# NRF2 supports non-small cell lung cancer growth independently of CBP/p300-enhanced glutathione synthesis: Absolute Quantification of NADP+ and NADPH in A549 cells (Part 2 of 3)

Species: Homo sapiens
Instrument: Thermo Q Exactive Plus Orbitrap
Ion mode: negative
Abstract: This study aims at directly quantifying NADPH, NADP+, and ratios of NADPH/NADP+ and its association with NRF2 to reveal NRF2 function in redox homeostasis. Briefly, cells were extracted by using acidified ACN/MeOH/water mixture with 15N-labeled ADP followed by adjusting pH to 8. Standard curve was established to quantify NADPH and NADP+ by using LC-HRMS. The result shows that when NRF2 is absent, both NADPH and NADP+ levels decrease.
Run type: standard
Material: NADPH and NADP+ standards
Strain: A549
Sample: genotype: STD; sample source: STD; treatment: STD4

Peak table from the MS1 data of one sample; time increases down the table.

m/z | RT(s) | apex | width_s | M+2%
132.982 | 544 | 4.2e5 | 2 | -
60.020 | 544 | 4.1e4 | 1 | -
73.030 | 544 | 4.3e5 | 14 | -
156.944 | 545 | 1.0e6 | 4 | -
172.951 | 545 | 7.8e4 | 11 | -
172.969 | 545 | 2.6e4 | 7 | -
172.952 | 546 | 6.9e4 | 2 | -
132.982 | 546 | 4.4e5 | 3 | -
173.962 | 547 | 3.3e4 | 6 | -
172.966 | 547 | 7.1e4 | 9 | -
216.983 | 548 | 4.4e4 | 7 | -
141.033 | 549 | 2.7e4 | 5 | -
76.970 | 550 | 3.0e5 | 4 | -
141.012 | 550 | 3.2e5 | 11 | -
68.996 | 550 | 1.1e5 | 11 | -
156.944 | 551 | 1.1e6 | 3 | -
132.982 | 551 | 4.6e5 | 6 | -
94.981 | 551 | 1.1e6 | 7 | -
175.043 | 551 | 9.7e5 | 3 | -
73.030 | 551 | 4.4e5 | 1 | -
217.027 | 551 | 3.7e4 | 9 | -
141.012 | 552 | 2.8e5 | 11 | -
76.970 | 553 | 3.2e5 | 3 | -
73.030 | 553 | 4.2e5 | 4 | -
299.013 | 554 | 3.0e4 | 4 | -
116.929 | 554 | 2.6e5 | 36 | -
175.043 | 555 | 9.8e5 | 4 | -
76.970 | 555 | 3.1e5 | 5 | -
172.966 | 555 | 7.6e4 | 5 | -
173.962 | 555 | 3.7e4 | 5 | -
232.937 | 555 | 2.6e4 | 65 | -
378.986 | 555 | 6.2e4 | 354 | -
243.033 | 556 | 4.3e4 | 3 | -
216.983 | 556 | 3.8e4 | 6 | -
141.012 | 556 | 2.9e5 | 5 | -
73.030 | 557 | 4.2e5 | 6 | -
141.028 | 557 | 4.6e4 | 12 | -
155.947 | 558 | 1.5e6 | 3 | -
94.981 | 558 | 1.0e6 | 2 | -
172.966 | 559 | 6.5e4 | 15 | -
76.970 | 560 | 2.9e5 | 2 | -
83.025 | 560 | 2.2e5 | 48 | -
89.025 | 560 | 1.8e5 | 46 | -
216.983 | 560 | 4.2e4 | 14 | -
217.027 | 560 | 3.3e4 | 8 | -
154.941 | 560 | 1.2e5 | 5 | -
68.996 | 560 | 1.1e5 | 10 | -
61.988 | 560 | 9.8e5 | 2 | -
132.982 | 561 | 4.7e5 | 9 | -
99.007 | 561 | 2.3e5 | 10 | -
175.043 | 561 | 9.8e5 | 10 | -
76.970 | 561 | 3.0e5 | 4 | -
73.030 | 562 | 4.1e5 | 4 | -
172.950 | 562 | 7.6e4 | 19 | -
141.033 | 563 | 3.0e4 | 16 | -
94.981 | 563 | 1.1e6 | 7 | -
216.979 | 563 | 2.9e4 | 11 | -
141.000 | 564 | 3.8e4 | 2 | -
216.971 | 564 | 3.0e4 | 1 | -
132.982 | 565 | 4.5e5 | 2 | -
143.021 | 565 | 3.1e5 | 5 | -
156.944 | 565 | 1.0e6 | 6 | -
99.007 | 566 | 2.2e5 | 7 | -
156.944 | 566 | 1.1e6 | 3 | -
76.970 | 567 | 2.9e5 | 4 | -
94.981 | 567 | 1.1e6 | 3 | -
132.982 | 567 | 4.7e5 | 3 | -
172.966 | 567 | 6.4e4 | 5 | -
175.043 | 567 | 1.0e6 | 9 | -
172.951 | 567 | 6.8e4 | 13 | -
141.012 | 568 | 3.0e5 | 12 | -
68.996 | 569 | 1.1e5 | 3 | -
73.030 | 570 | 3.3e5 | 3 | -
141.030 | 570 | 3.5e4 | 11 | -
217.026 | 570 | 3.1e4 | 2 | -
68.996 | 571 | 9.9e4 | 1 | -
61.988 | 572 | 9.8e5 | 2 | -
299.013 | 572 | 2.8e4 | 3 | -
638.946 | 572 | 2.7e4 | 10 | -
216.979 | 572 | 2.9e4 | 7 | -
156.944 | 573 | 9.9e5 | 2 | -
141.028 | 573 | 4.9e4 | 5 | -
172.966 | 573 | 7.3e4 | 7 | -
141.012 | 573 | 3.0e5 | 12 | -
172.951 | 573 | 7.9e4 | 11 | -
243.368 | 574 | 2.6e4 | 6 | -
68.996 | 574 | 1.2e5 | 5 | -
216.983 | 574 | 4.6e4 | 6 | -
217.027 | 574 | 3.5e4 | 3 | -
156.944 | 575 | 9.4e5 | 2 | -
73.030 | 575 | 4.1e5 | 2 | -
76.970 | 575 | 3.3e5 | 6 | -
94.981 | 575 | 1.1e6 | 12 | -
132.982 | 575 | 4.9e5 | 7 | -
61.988 | 575 | 1.0e6 | 3 | -
73.030 | 575 | 4.3e5 | 3 | -
143.021 | 575 | 3.2e5 | 7 | -
156.944 | 576 | 1.1e6 | 1 | -
141.012 | 576 | 2.9e5 | 6 | -
61.021 | 577 | 6.6e4 | 2 | -
60.020 | 577 | 3.3e4 | 1 | -
217.033 | 577 | 2.7e4 | 2 | -
73.030 | 578 | 4.3e5 | 6 | -
154.942 | 578 | 1.2e5 | 18 | -
155.947 | 579 | 1.5e6 | 2 | -
61.988 | 579 | 9.8e5 | 6 | -
175.043 | 579 | 9.6e5 | 4 | -
76.970 | 579 | 3.0e5 | 4 | -
156.944 | 579 | 1.0e6 | 7 | -
132.982 | 579 | 4.7e5 | 7 | -
172.966 | 579 | 7.1e4 | 7 | -
173.962 | 579 | 3.1e4 | 5 | -
216.974 | 580 | 2.8e4 | 5 | -
175.043 | 580 | 9.7e5 | 2 | -
172.950 | 580 | 7.9e4 | 7 | -
299.013 | 580 | 3.4e4 | 7 | -
76.970 | 581 | 3.0e5 | 2 | -
172.951 | 581 | 7.5e4 | 13 | -
217.035 | 581 | 2.7e4 | 4 | -
141.013 | 582 | 2.7e5 | 4 | -
76.970 | 583 | 2.8e5 | 2 | -
172.966 | 583 | 6.6e4 | 7 | -
141.027 | 583 | 5.7e4 | 5 | -
61.021 | 583 | 5.2e4 | 2 | -
94.981 | 583 | 1.0e6 | 3 | -
216.983 | 583 | 3.8e4 | 9 | -
141.012 | 583 | 2.8e5 | 5 | -
61.021 | 583 | 7.6e4 | 8 | -
156.944 | 585 | 9.6e5 | 2 | -
76.970 | 587 | 2.8e5 | 5 | -
94.981 | 587 | 1.1e6 | 7 | -
61.988 | 587 | 9.9e5 | 7 | -
156.944 | 587 | 9.9e5 | 2 | -
175.043 | 587 | 9.5e5 | 6 | -
132.982 | 587 | 4.6e5 | 3 | -
155.952 | 587 | 2.6e4 | 4 | -
562.960 | 588 | 3.1e4 | 6 | -
156.944 | 588 | 1.0e6 | 3 | -
132.982 | 588 | 4.5e5 | 3 | -
175.043 | 589 | 9.8e5 | 5 | -
173.962 | 589 | 3.2e4 | 8 | -
76.970 | 590 | 3.0e5 | 3 | -
141.012 | 590 | 2.9e5 | 11 | -
216.982 | 591 | 4.2e4 | 6 | -
156.944 | 592 | 1.1e6 | 2 | -
154.956 | 592 | 4.0e4 | 9 | -
60.020 | 592 | 3.9e4 | 2 | -
99.007 | 592 | 2.1e5 | 3 | -
132.982 | 593 | 4.6e5 | 3 | -
141.004 | 593 | 3.7e4 | 6 | -
60.020 | 593 | 3.6e4 | 1 | -
141.028 | 593 | 3.6e4 | 12 | -
141.001 | 593 | 3.6e4 | 4 | -
216.971 | 593 | 3.1e4 | 5 | -
61.021 | 594 | 6.6e4 | 1 | -
141.030 | 594 | 3.5e4 | 3 | -
217.026 | 594 | 2.8e4 | 3 | -
156.944 | 595 | 9.7e5 | 4 | -
216.982 | 595 | 3.3e4 | 7 | -
94.981 | 595 | 1.1e6 | 3 | -
216.977 | 596 | 2.7e4 | 3 | -
94.981 | 596 | 1.1e6 | 8 | -
76.970 | 597 | 3.4e5 | 6 | -
61.988 | 597 | 9.9e5 | 4 | -
73.030 | 597 | 4.3e5 | 1 | -
99.007 | 597 | 2.4e5 | 12 | -
175.043 | 597 | 9.7e5 | 5 | -
89.025 | 597 | 1.6e5 | 5 | -
172.965 | 597 | 6.4e4 | 7 | -
132.982 | 598 | 4.7e5 | 6 | -
156.944 | 598 | 1.0e6 | 5 | -
172.950 | 598 | 7.7e4 | 13 | -
175.043 | 598 | 1.0e6 | 3 | -
172.952 | 598 | 7.2e4 | 5 | -
172.966 | 599 | 6.8e4 | 8 | -
73.030 | 599 | 4.1e5 | 4 | -
141.013 | 599 | 3.1e5 | 2 | -
61.988 | 600 | 9.9e5 | 7 | -
132.982 | 600 | 4.5e5 | 3 | -
352.858 | 600 | 2.7e4 | 7 | -
141.026 | 601 | 6.7e4 | 18 | -
216.983 | 601 | 4.4e4 | 7 | -
155.947 | 601 | 1.5e6 | 4 | -
216.980 | 602 | 3.5e4 | 3 | -
141.013 | 603 | 3.2e5 | 3 | -
76.970 | 603 | 2.9e5 | 3 | -
156.944 | 603 | 1.0e6 | 3 | -
173.962 | 603 | 3.3e4 | 13 | -
172.966 | 604 | 6.3e4 | 5 | -
141.012 | 604 | 3.0e5 | 11 | -
94.981 | 604 | 1.1e6 | 2 | -
132.982 | 604 | 4.2e5 | 3 | -
532.983 | 605 | 5.2e4 | 87 | -
99.007 | 606 | 1.9e5 | 1 | -
156.944 | 606 | 9.3e5 | 2 | -
141.012 | 606 | 2.9e5 | 4 | -
154.942 | 606 | 1.1e5 | 18 | -
73.030 | 607 | 4.1e5 | 3 | -
76.970 | 607 | 2.8e5 | 2 | -
172.950 | 607 | 7.0e4 | 5 | -
